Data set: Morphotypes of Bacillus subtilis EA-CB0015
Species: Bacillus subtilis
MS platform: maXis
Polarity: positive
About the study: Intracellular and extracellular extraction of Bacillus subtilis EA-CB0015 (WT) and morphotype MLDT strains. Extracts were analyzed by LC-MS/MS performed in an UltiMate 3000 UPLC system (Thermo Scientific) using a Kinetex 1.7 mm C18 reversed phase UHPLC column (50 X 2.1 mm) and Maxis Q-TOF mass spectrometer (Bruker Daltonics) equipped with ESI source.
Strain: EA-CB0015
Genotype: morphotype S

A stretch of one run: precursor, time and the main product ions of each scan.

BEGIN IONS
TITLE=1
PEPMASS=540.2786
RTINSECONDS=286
98.027 6
101.072 6
107.048 14
109.040 8
136.075 100
137.081 7
139.049 6
139.089 6
167.079 9
179.043 6
181.099 10
183.084 9
184.211 6
195.078 6
198.221 45
199.222 15
205.197 6
206.198 8
209.051 6
209.092 12
212.104 16
223.204 12
233.098 6
240.228 7
250.123 10
268.223 6
278.116 12
281.126 8
285.250 7
299.129 10
309.248 7
327.256 7
334.129 8
392.156 6
523.236 7
529.159 8
END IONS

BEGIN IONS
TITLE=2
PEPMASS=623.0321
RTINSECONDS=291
247.933 4
269.938 4
287.947 5
289.942 8
290.927 5
291.939 4
292.922 4
309.950 4
329.959 5
331.952 14
333.949 4
351.960 9
352.944 3
353.957 5
373.964 4
393.970 23
395.964 4
411.982 4
413.979 15
415.971 15
455.987 22
457.984 6
475.995 24
477.988 42
478.982 5
494.003 3
540.005 100
541.010 10
558.017 33
559.024 4
623.032 91
END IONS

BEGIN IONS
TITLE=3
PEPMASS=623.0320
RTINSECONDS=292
125.992 4
245.937 4
247.933 4
269.938 5
287.948 6
289.943 8
290.928 5
291.939 4
309.951 4
329.959 4
331.953 12
333.945 5
349.964 4
351.959 9
352.944 4
353.955 6
373.965 6
391.970 4
393.969 26
395.968 4
411.979 4
413.977 19
415.972 15
455.987 24
457.983 7
475.992 26
477.989 44
478.985 6
540.007 100
541.009 13
558.016 34
559.019 5
623.033 91
END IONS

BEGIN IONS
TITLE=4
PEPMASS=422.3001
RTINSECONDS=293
120.064 6
275.246 4
303.242 100
304.215 4
304.248 15
321.251 18
322.252 4
360.300 8
361.298 4
404.291 4
422.297 24
END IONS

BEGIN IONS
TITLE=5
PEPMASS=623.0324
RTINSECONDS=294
125.991 3
204.976 4
245.938 4
269.937 5
287.945 4
289.943 10
290.926 6
291.939 5
311.946 5
329.956 4
331.953 15
333.952 4
351.962 9
352.947 4
353.955 5
371.967 3
373.962 5
391.976 4
393.971 25
395.963 6
413.975 17
415.972 18
455.985 21
457.982 8
475.993 29
477.989 43
478.988 6
540.006 100
541.010 12
558.018 34
559.024 4
623.033 91
END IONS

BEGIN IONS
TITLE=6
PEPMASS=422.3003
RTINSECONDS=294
120.064 6
149.107 4
275.250 6
303.243 100
304.245 17
321.252 16
360.298 11
361.299 3
422.301 14
END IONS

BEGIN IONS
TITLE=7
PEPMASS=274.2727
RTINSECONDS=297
102.094 12
145.053 7
159.093 7
173.946 6
192.940 5
201.041 5
209.079 6
230.249 7
230.885 8
256.264 10
274.271 100
END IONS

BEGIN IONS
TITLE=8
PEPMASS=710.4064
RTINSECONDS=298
115.088 18
132.103 19
187.139 14
198.121 15
209.192 9
213.087 11
226.069 9
226.116 90
227.119 10
231.091 15
233.153 54
247.114 11
282.146 10
327.163 13
328.245 9
343.191 10
356.240 22
357.247 11
376.157 15
379.214 10
394.164 14
395.169 8
440.238 12
441.239 29
445.247 8
458.261 100
459.261 33
460.260 14
470.321 13
564.311 8
589.298 17
590.278 9
607.311 29
622.027 12
633.380 10
708.354 11
END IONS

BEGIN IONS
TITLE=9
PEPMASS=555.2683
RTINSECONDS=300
136.072 5
306.117 2
328.115 4
349.109 3
353.196 3
385.693 2
386.187 2
402.719 2
407.704 3
417.213 3
420.213 2
435.655 3
436.228 2
443.223 3
463.265 2
478.238 3
479.253 2
482.261 3
484.245 3
489.249 2
500.246 2
500.756 3
505.227 2
523.246 3
531.766 2
532.762 5
535.318 2
538.249 4
538.749 4
540.266 6
541.273 3
541.767 2
546.264 7
546.760 25
547.259 7
555.266 100
END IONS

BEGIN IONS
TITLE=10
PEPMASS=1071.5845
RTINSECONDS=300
209.090 11
212.101 15
212.236 10
243.110 15
250.117 9
278.113 18
281.126 12
299.140 19
316.164 11
323.128 11
323.267 8
406.175 9
409.181 10
427.190 9
438.300 10
520.210 9
535.351 12
649.396 21
666.417 48
667.425 19
760.421 9
812.460 10
829.477 15
960.553 11
961.551 12
1020.533 12
1021.508 8
1036.540 11
1037.533 29
1038.552 10
1043.576 10
1053.569 14
1054.562 50
1055.573 32
1056.578 9
1071.582 100
END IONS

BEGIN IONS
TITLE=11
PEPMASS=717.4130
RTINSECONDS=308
102.058 15
115.088 19
116.089 7
169.129 8
183.115 8
187.141 8
198.120 22
199.110 7
213.089 8
215.140 22
223.212 6
226.118 100
227.112 9
231.097 9
233.151 29
309.149 10
310.138 8
325.194 7
326.163 6
327.165 27
342.262 10
361.202 9
370.260 13
376.140 11
394.163 7
441.227 9
442.238 8
444.240 6
458.262 82
459.265 22
493.235 9
589.293 10
607.304 29
609.309 7
622.032 7
644.891 7
END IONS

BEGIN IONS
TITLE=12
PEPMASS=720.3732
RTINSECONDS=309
102.058 8
115.087 19
187.144 9
198.122 17
213.085 9
226.118 28
227.123 8
233.150 22
240.239 4
244.136 6
247.102 6
299.168 6
309.155 6
327.178 5
344.190 4
370.252 7
423.209 4
440.247 7
441.230 12
458.259 43
459.248 6
493.238 6
520.745 5
521.743 8
534.244 6
542.754 7
543.257 8
543.764 7
607.319 10
608.303 7
689.358 5
698.357 17
698.858 10
706.381 5
711.384 4
720.373 100
END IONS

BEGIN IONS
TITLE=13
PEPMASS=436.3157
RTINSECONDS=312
120.069 8
149.110 3
290.270 5
317.257 100
318.257 25
335.266 13
374.314 15
418.301 5
436.310 16
END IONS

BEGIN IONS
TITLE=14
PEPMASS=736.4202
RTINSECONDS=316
115.087 60
116.090 18
164.918 7
174.133 8
184.115 7
185.089 10
185.126 63
195.111 7
198.123 30
199.125 8
203.104 8
213.091 9
214.165 9
226.086 11
226.118 100
227.122 14
283.152 7
309.150 12
310.131 7
327.165 30
356.234 10
363.269 7
464.871 7
466.243 8
493.210 7
505.323 7
576.320 8
590.315 8
622.032 15
632.857 7
658.896 8
687.892 8
690.288 7
703.436 6
717.248 7
727.909 7
END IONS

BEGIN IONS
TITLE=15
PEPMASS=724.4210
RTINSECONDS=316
102.058 21
115.087 61
187.145 14
198.126 15
226.117 78
233.159 28
234.153 26
240.233 40
247.162 28
265.119 14
309.163 14
327.162 24
342.264 29
343.192 15
356.282 21
361.205 16
375.232 14
393.172 20
454.260 14
455.257 15
458.261 100
459.259 41
472.276 27
473.285 20
486.214 15
493.228 24
542.753 19
589.312 16
607.301 55
608.313 16
643.394 15
705.365 26
713.379 18
718.367 24
718.873 26
721.385 14
END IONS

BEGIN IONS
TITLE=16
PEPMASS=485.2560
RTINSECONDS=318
102.057 100
115.089 41
121.103 14
136.075 28
181.100 18
198.121 15
209.090 13
226.114 25
233.125 13
240.233 31
243.113 19
244.126 11
260.134 19
324.248 12
342.264 12
356.669 13
381.149 16
393.164 13
406.168 17
415.173 18
428.189 17
433.176 22
433.683 11
441.693 19
442.181 20
446.185 12
449.699 11
450.201 21
463.703 20
464.200 21
472.214 17
END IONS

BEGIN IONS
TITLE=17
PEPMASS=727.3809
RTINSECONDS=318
102.057 6
115.087 20
169.135 6
198.130 4
226.118 38
233.152 13
254.247 4
265.113 5
309.154 4
325.188 4
327.167 9
343.189 6
376.155 5
384.273 7
394.161 6
426.228 4
440.244 4
441.231 9
458.257 42
459.261 12
485.709 4
520.742 8
521.239 5
542.748 8
543.254 6
607.309 10
608.305 7
656.845 5
705.369 13
705.887 10
706.358 6
713.387 5
718.380 8
718.882 7
719.372 4
727.381 100
END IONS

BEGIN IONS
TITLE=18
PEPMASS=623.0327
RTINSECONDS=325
125.992 4
204.975 4
269.937 6
287.946 5
289.944 6
290.930 4
291.940 5
311.946 4
331.952 14
351.959 11
352.946 4
353.954 6
373.965 5
393.970 27
395.969 5
413.975 15
415.972 17
455.987 24
457.984 6
475.992 23
477.988 40
478.987 5
540.006 100
541.010 13
558.017 36
559.020 5
623.032 95
END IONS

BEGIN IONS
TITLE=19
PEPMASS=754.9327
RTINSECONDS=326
101.073 4
102.050 4
115.086 29
116.086 4
182.195 4
183.114 6
185.130 7
187.137 5
197.128 5
198.122 15
199.127 9
212.103 10
226.072 5
226.119 100
227.085 4
227.121 7
240.231 6
244.126 6
309.154 25
310.152 6
325.182 5
327.164 22
328.177 7
343.024 4
419.009 4
422.232 5
437.188 9
441.246 4
503.293 4
659.815 4
683.396 4
732.438 4
740.979 5
745.916 5
746.929 7
754.943 16
END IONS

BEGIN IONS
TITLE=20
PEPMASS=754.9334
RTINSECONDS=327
101.059 8
102.057 7
115.089 12
116.091 13
129.108 5
135.098 6
140.107 5
169.137 7
169.985 5
185.126 13
187.145 15
198.125 35
199.119 9
226.118 100
227.116 7
309.155 17
310.138 6
327.166 24
337.133 5
365.237 5
437.188 11
514.352 5
531.017 5
540.000 5
565.222 6
577.387 6
592.804 4
592.844 5
622.020 5
622.046 8
705.904 6
712.489 4
740.949 5
745.939 5
747.455 5
754.938 19
END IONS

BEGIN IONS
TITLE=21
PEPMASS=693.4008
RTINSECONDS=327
114.061 8
115.088 31
119.053 8
153.102 10
159.075 7
169.135 8
185.090 11
187.129 7
187.146 8
198.123 38
199.122 7
203.106 7
226.118 100
227.123 8
229.126 10
231.097 25
241.081 7
244.130 7
247.109 7
309.165 7
312.251 11
325.190 7
327.164 15
330.166 17
340.249 31
341.244 23
354.265 7
357.285 9
437.196 11
454.332 17
524.288 11
558.291 18
559.301 8
575.314 25
607.327 8
640.296 7
END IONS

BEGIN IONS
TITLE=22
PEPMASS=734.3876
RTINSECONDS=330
102.057 11
115.090 15
116.085 5
132.102 7
146.116 8
198.124 9
226.120 29
227.119 7
230.123 5
233.149 13
254.243 5
268.263 4
327.162 10
398.291 8
441.232 11
458.258 36
459.261 14
465.228 5
486.726 8
512.720 5
520.744 10
543.254 6
579.316 4
597.326 4
607.303 7
608.324 5
641.843 5
686.351 5
703.872 4
704.361 5
712.280 5
712.369 9
712.840 5
720.885 5
725.387 6
734.391 100
END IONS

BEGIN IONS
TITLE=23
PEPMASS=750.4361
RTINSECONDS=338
102.056 5
115.088 22
140.108 6
185.128 54
186.133 7
187.142 9
197.128 3
198.124 36
199.124 3
212.101 4
226.118 100
227.120 8
231.099 4
244.128 6
254.249 3
299.173 4
309.155 18
310.159 4
327.166 26
328.167 5
356.276 4
384.275 4
575.321 4
692.394 6
692.893 3
700.911 11
701.407 7
701.916 5
702.398 3
708.361 3
731.451 3
741.422 5
741.935 6
742.426 7
742.926 4
750.435 18
END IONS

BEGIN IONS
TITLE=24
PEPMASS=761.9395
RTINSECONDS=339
102.052 8
115.089 18
169.134 7
185.134 14
187.145 8
198.121 36
201.118 7
209.090 10
212.101 9
226.117 100
227.125 13
230.113 10
282.134 8
299.169 10
308.148 6
309.155 35
310.138 6
325.201 9
326.170 6
326.268 7
327.167 20
328.163 8
420.177 7
479.230 6
481.207 9
540.276 8
603.160 6
620.254 6
702.968 6
703.405 9
741.406 13
741.913 27
742.397 14
744.425 8
745.436 7
761.935 14
END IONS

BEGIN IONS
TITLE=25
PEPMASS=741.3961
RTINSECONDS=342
102.057 15
115.087 17
169.093 7
199.118 11
226.117 54
227.123 11
233.153 35
234.151 15
282.152 8
304.260 10
309.151 7
310.136 7
313.121 7
325.180 8
343.204 8
376.152 7
384.308 8
398.285 11
427.236 7
441.224 13
458.265 76
459.274 13
472.269 7
486.227 7
493.215 8
541.698 9
542.760 11
556.280 7
606.753 8
607.287 13
710.383 9
711.875 7
719.359 10
733.398 7
735.955 8
741.393 100
END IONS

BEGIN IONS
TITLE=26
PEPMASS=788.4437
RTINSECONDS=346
115.090 25
128.076 6
129.065 5
140.100 7
185.096 7
197.133 8
198.124 18
201.128 6
203.099 5
212.100 6
226.118 100
227.121 24
228.121 5
230.111 6
231.091 6
259.130 10
281.151 5
283.137 11
309.155 21
310.139 12
325.188 6
327.132 6
327.165 28
328.165 8
340.270 5
368.275 15
440.239 5
458.267 6
562.380 5
572.376 6
590.381 8
626.413 5
729.383 5
739.928 7
752.915 7
779.456 7
END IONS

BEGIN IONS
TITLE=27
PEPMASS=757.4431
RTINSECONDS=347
101.070 4
115.088 33
116.075 5
140.107 12
169.134 5
183.112 3
185.128 66
186.130 6
187.141 7
198.125 19
199.129 11
201.120 5
210.101 4
226.119 100
227.121 19
230.119 4
244.129 6
282.143 5
283.138 8
309.156 12
310.133 8
327.165 19
328.162 7
370.300 13
422.238 3
558.283 5
575.323 4
583.429 4
707.921 6
708.430 3
709.399 4
741.916 5
748.453 4
748.949 5
749.438 4
757.449 10
END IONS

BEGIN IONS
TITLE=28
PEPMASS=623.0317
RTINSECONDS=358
269.937 4
287.947 4
289.940 5
291.938 3
329.958 5
331.954 13
333.951 3
351.961 8
353.958 5
373.963 4
393.970 22
395.966 4
413.976 12
415.970 12
455.986 20
457.982 7
475.992 24
477.990 39
478.992 6
540.006 100
541.009 11
558.018 29
559.023 4
623.034 87
END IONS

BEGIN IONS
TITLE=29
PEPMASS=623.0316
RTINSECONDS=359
125.992 4
289.941 8
290.928 5
309.950 4
329.958 5
331.952 12
351.959 7
352.946 4
353.954 4
373.966 4
391.978 3
393.970 20
395.969 5
413.978 14
415.973 14
455.985 17
457.982 7
475.995 21
477.990 37
478.989 6
540.007 100
541.009 10
558.017 30
623.032 87
END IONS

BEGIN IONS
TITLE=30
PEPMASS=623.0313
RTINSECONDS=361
269.935 5
287.950 4
289.944 7
290.928 4
291.939 5
309.950 4
331.951 12
333.949 4
351.961 7
352.944 3
353.953 5
373.962 4
391.971 4
393.970 23
395.967 4
413.976 15
415.970 12
455.990 18
457.981 10
475.993 21
477.989 35
478.986 7
540.005 100
541.008 10
558.017 28
559.017 4
623.032 85
END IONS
